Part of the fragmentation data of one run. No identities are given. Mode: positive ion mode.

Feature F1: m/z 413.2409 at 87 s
59.063   100 / 301.142   54 / 279.118   24
395.310   24 / 267.122   20 / 312.243   17
133.064   17 / 119.087   16 / 396.281   15
363.277   14 / 345.264   14 / 271.150   12
252.183   12 / 252.197   12

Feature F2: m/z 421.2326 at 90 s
421.235   100 / 361.176   45 / 301.202   10
404.238   6 / 326.036   3 / 330.163   3
385.319   2 / 361.313   2 / 403.317   1
157.014   1 / 129.020   1 / 200.219   1
185.074   1 / 346.029   1

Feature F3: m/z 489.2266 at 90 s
489.228   100 / 105.069   14 / 59.063   6
392.341   5 / 119.048   5 / 416.213   4
472.279   4 / 249.114   4 / 369.169   3
341.138   3 / 209.137   2 / 119.084   2
418.373   2 / 383.152   2

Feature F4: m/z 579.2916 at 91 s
301.141   100 / 579.296   26 / 521.343   10
519.320   4 / 562.303   1

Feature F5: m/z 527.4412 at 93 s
527.440   100 / 59.063   22 / 510.398   9
510.327   7 / 520.335   5 / 486.325   5
299.198   4 / 459.248   3 / 104.104   3
509.293   2 / 495.321   2 / 484.268   2
483.179   2 / 467.171   2

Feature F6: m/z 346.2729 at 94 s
346.274   100 / 302.033   66 / 329.006   47
284.021   35 / 214.052   34 / 174.990   16
98.986   14 / 258.036   13 / 196.040   13
256.024   12 / 240.039   12 / 168.012   10
252.992   10 / 112.102   10

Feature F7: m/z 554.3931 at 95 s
496.339   100 / 554.393   14 / 184.073   12
478.329   8 / 104.107   2

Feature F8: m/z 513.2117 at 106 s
457.152   100 / 513.211   59 / 250.984   10
496.396   7 / 328.204   3 / 327.201   3
393.181   2 / 133.087   2 / 187.016   1
184.072   1 / 186.077   1

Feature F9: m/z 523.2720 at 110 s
184.073   100 / 505.348   63 / 185.075   28
104.107   22 / 523.265   17 / 340.293   6
105.110   5 / 124.998   5 / 521.697   4
59.062   4 / 86.097   4

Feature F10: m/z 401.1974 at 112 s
401.199   100 / 341.186   20 / 319.197   13
341.100   3 / 240.241   2 / 281.180   2
383.326   2 / 352.288   1 / 384.218   1
383.184   1 / 384.297   1 / 359.182   1
59.062   1 / 384.190   1

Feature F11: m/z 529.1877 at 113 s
529.186   100 / 473.126   71 / 488.210   6
470.301   3 / 104.107   2 / 492.360   2
469.300   2 / 499.807   2 / 329.207   2
327.291   2 / 59.062   1 / 354.138   1
492.338   1 / 162.945   1

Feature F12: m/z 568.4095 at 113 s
510.356   100 / 568.409   16 / 184.073   12
492.345   5 / 104.108   2

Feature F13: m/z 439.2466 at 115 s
319.194   100 / 439.249   36 / 379.218   19
320.201   3 / 263.130   3 / 133.066   3
337.204   3 / 207.099   2 / 135.079   2
422.362   2 / 159.115   2 / 161.133   1
305.178   1 / 318.193   1

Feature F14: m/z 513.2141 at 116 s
457.153   100 / 513.216   42 / 184.073   2
495.351   2 / 186.079   2 / 393.177   2
185.077   1 / 250.985   1

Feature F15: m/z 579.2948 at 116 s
301.142   100 / 579.300   52 / 88.113   3
59.062   3 / 435.166   2 / 491.236   1
301.074   1 / 561.479   1 / 89.114   1

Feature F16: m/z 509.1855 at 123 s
509.188   100 / 453.122   32 / 492.226   13
223.052   13 / 397.068   8 / 104.108   8
380.100   6 / 379.096   5 / 436.171   5
184.074   4 / 449.212   4 / 335.185   3
321.029   3 / 378.103   3

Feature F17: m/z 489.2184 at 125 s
377.091   100 / 489.216   77 / 433.153   56
321.028   42 / 147.020   13 / 241.064   3
175.018   3 / 347.078   1 / 129.008   1
254.981   1

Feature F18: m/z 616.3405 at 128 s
616.343   100 / 557.165   91 / 86.072   19
498.150   9

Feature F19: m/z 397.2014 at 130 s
397.204   100 / 296.197   85 / 119.085   57
295.195   24 / 263.129   17 / 356.215   10
135.078   7 / 356.256   7 / 337.225   7
133.068   5 / 314.196   4 / 380.332   4
356.186   3 / 295.265   2

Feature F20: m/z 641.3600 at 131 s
641.358   100 / 111.092   40 / 581.224   6
581.428   5 / 153.135   4 / 301.209   4
521.265   2 / 301.140   2 / 581.456   1
581.347   1 / 581.381   1 / 531.266   1

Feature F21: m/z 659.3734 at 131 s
659.378   100 / 129.101   43 / 599.393   10
618.181   9 / 381.309   8 / 599.282   8
623.365   6 / 87.057   6 / 642.501   6
558.450   6 / 600.322   5 / 639.167   3
639.441   2 / 563.328   2

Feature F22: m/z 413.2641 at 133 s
413.270   100 / 295.193   33 / 377.204   8
353.248   8 / 353.155   6 / 395.351   5
355.282   4 / 301.152   3 / 293.217   2
313.202   2 / 59.062   2 / 229.211   2
133.067   2 / 355.304   2

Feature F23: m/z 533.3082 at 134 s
474.267   100 / 119.085   85 / 237.165   45
120.088   25 / 133.066   17 / 399.210   14
309.132   13 / 328.295   13 / 412.202   12
473.274   11 / 104.109   10 / 413.211   10
382.188   10 / 398.216   9

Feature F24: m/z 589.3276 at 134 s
589.329   100 / 59.063   20 / 587.459   2
531.279   1

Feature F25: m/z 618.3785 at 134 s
618.376   100 / 558.445   15 / 88.113   14
559.168   4 / 558.182   3 / 558.362   2
616.485   2 / 576.466   2 / 557.446   1
616.393   1 / 576.442   1 / 531.261   1

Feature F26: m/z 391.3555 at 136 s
149.023   100 / 391.351   52 / 167.034   16
59.062   16 / 279.157   8 / 261.153   4
113.134   4 / 71.086   3 / 121.028   2
331.144   2 / 251.047   2 / 57.070   1
279.178   1

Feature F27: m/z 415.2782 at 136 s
295.195   100 / 355.216   27 / 415.280   15
313.206   4 / 119.084   4 / 296.197   2

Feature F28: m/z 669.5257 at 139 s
669.527   100 / 652.322   6 / 616.172   3
609.481   3 / 59.063   2 / 391.309   2
139.121   2 / 295.196   2 / 551.436   2
391.278   1 / 628.145   1 / 609.316   1
609.383   1 / 617.473   1

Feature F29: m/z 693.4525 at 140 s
693.453   100 / 573.417   15 / 633.440   14
676.395   2 / 377.203   2 / 542.327   2
573.353   1 / 633.188   1 / 546.348   1
591.425   1 / 415.281   1 / 635.441   1
633.338   1 / 542.304   1

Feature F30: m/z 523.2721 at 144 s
523.276   100 / 403.213   22 / 59.062   11
505.421   6 / 463.209   4 / 331.146   3
506.365   3 / 235.148   3 / 463.249   2
487.414   2 / 505.347   2 / 469.403   2
184.072   2 / 463.132   1

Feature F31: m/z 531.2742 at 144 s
531.274   100 / 119.085   35 / 472.308   14
397.201   9 / 133.065   8 / 411.183   7
263.132   5 / 307.118   4 / 235.146   3
471.302   2 / 279.124   2 / 243.103   1
342.307   1 / 428.269   1

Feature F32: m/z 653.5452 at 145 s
653.552   100 / 593.502   7 / 59.062   6
636.290   4 / 651.305   3 / 371.238   2
525.394   2 / 636.320   2 / 564.471   1
563.282   1 / 371.217   1 / 184.076   1
563.333   1 / 546.349   1

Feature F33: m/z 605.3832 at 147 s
327.226   100 / 547.357   56 / 301.142   42
322.212   40 / 323.216   27 / 321.211   23
488.287   18 / 434.269   6 / 487.303   3
545.332   3 / 575.409   3 / 603.406   2
552.326   2 / 104.108   2

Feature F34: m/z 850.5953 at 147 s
850.593   100 / 546.353   54 / 465.232   17
487.278   9 / 568.334   7 / 104.107   1

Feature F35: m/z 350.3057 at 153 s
350.308   100 / 309.212   57 / 151.094   16
333.303   12 / 89.063   8 / 332.999   5
254.251   4 / 99.120   3 / 149.018   2
109.101   1

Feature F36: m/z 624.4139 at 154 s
624.417   100 / 564.204   16 / 59.061   15
615.955   8 / 606.399   8 / 615.439   6
329.019   6 / 297.287   4 / 277.213   4
607.424   4 / 589.436   4 / 184.068   2
562.310   2

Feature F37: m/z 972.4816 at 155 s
637.306   100 / 972.484   36 / 654.332   34
581.239   13 / 638.312   7 / 655.338   2
525.175   2

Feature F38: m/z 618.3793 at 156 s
618.375   100 / 88.112   21 / 531.275   3
559.170   2 / 338.240   2 / 616.488   1
559.191   1 / 531.252   1 / 339.244   1
337.238   1 / 119.085   1 / 88.075   1
133.066   1 / 307.137   1

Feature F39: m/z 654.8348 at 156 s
637.306   100 / 638.310   48 / 581.243   47
582.247   15 / 525.180   13 / 337.024   4
393.087   4 / 526.182   3 / 469.115   3
654.833   2

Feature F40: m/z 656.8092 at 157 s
639.314   100 / 637.304   92 / 583.247   34
656.808   33 / 581.243   27 / 654.332   16
640.319   14 / 582.257   8 / 525.181   7
527.191   7 / 584.255   4 / 526.181   4
648.302   3 / 638.295   2

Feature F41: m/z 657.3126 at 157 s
640.315   100 / 584.250   29 / 637.299   16
638.309   14 / 583.248   9 / 639.311   5
528.190   5 / 582.248   5 / 581.247   5
654.336   3 / 527.188   3 / 655.343   2
616.176   2 / 525.189   1

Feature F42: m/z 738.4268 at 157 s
738.422   100 / 637.305   22 / 102.127   17
581.240   7 / 102.090   2 / 659.281   1
525.173   1 / 101.107   1 / 101.070   1
736.069   1

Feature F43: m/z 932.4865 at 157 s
637.307   100 / 654.334   56 / 932.480   17
581.241   9 / 279.159   2 / 525.183   1

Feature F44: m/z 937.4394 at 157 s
937.442   100 / 659.288   93 / 301.141   38
638.307   1 / 655.321   1

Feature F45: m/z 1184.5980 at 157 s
531.274   100 / 1184.602   52 / 548.301   14
637.308   6 / 397.201   5 / 654.332   3
411.179   2 / 119.085   2 / 307.116   2
263.129   1

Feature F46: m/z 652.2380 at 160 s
635.289   100 / 184.075   6 / 637.298   4
592.467   3 / 579.206   3 / 643.302   3
579.236   2 / 645.324   2 / 322.217   2
652.232   2 / 635.386   2 / 616.156   1
321.219   1 / 644.335   1

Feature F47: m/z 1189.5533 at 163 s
1189.561   100 / 553.257   93 / 659.292   2

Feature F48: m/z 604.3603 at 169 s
604.365   100 / 74.097   12 / 325.267   9
326.276   9 / 325.281   7 / 587.349   4
531.289   4 / 441.310   3 / 544.261   3
587.444   3 / 531.251   2 / 323.277   2
546.366   2 / 487.252   2

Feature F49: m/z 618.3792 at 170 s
618.374   100 / 88.113   26 / 531.278   4
88.076   1 / 531.249   1 / 560.363   1
558.145   1 / 119.084   1 / 397.200   1
400.182   1 / 616.423   1 / 339.244   1
600.436   1 / 557.367   1

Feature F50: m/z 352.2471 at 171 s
74.098   100 / 279.098   12 / 335.291   11
149.023   7 / 88.111   4 / 308.111   4
59.063   3

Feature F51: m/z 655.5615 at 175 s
638.311   100 / 655.564   65 / 582.248   31
526.183   6 / 59.063   4 / 581.247   4
525.177   2 / 554.257   2 / 444.350   1
637.314   1

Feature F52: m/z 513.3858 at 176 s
513.387   100 / 504.872   18 / 424.306   18
240.231   8 / 133.085   6 / 89.062   5
504.888   5 / 384.227   5 / 496.260   4
455.355   3 / 59.062   3 / 327.197   3
221.137   3 / 453.199   3

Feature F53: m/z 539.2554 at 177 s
539.258   100 / 159.081   23 / 483.199   9
231.078   6 / 175.014   5 / 253.124   4
184.074   3 / 522.417   3 / 522.438   2
107.047   2 / 131.086   2 / 521.385   2
261.109   2 / 479.205   2

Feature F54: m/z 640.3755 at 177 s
640.377   100 / 102.129   16 / 543.057   3
622.462   3 / 605.528   2 / 523.355   2
623.538   2 / 554.268   1 / 539.344   1
60.084   1 / 605.438   1 / 421.251   1
59.062   1 / 159.088   1

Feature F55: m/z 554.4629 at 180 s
371.102   100 / 355.071   65 / 554.464   62
223.063   26 / 537.440   25 / 267.000   20
281.050   19 / 420.188   11 / 537.146   11
207.030   10 / 419.181   6 / 519.135   6
297.085   5 / 552.490   4

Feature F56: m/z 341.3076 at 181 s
341.311   100 / 59.063   69 / 229.038   35
296.291   34 / 239.231   24 / 85.066   18
280.933   15 / 152.061   12 / 165.068   11
281.237   11 / 277.238   11 / 88.120   10
111.116   7 / 228.084   7

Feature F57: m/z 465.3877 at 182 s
465.389   100 / 405.233   11 / 301.140   11
325.202   8 / 447.419   5 / 323.230   3
59.064   3 / 133.083   3 / 448.114   2
74.095   2 / 122.998   2 / 104.991   1

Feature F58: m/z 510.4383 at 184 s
510.432   100 / 493.409   74 / 184.074   21
283.177   14 / 492.333   10 / 89.061   9
104.109   8 / 475.381   5 / 299.293   5
447.372   4 / 433.342   4 / 415.360   4
102.125   4 / 133.087   3

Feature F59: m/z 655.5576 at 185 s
655.564   100 / 638.308   92 / 582.240   21
582.267   15 / 59.062   6 / 581.239   5
219.175   3 / 526.175   3 / 637.298   2
525.185   2 / 301.144   1 / 296.896   1
394.093   1 / 595.268   1

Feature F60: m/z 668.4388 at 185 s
668.437   100 / 651.380   14 / 59.061   8
633.486   6 / 651.331   5 / 632.151   3
277.213   2 / 184.077   1

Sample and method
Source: Homo sapiens
Sample: neuropathy: present; clinical group: diabetic; material: plasma; method: reversed-phase LC-MS positive mode QTOF
Dataset: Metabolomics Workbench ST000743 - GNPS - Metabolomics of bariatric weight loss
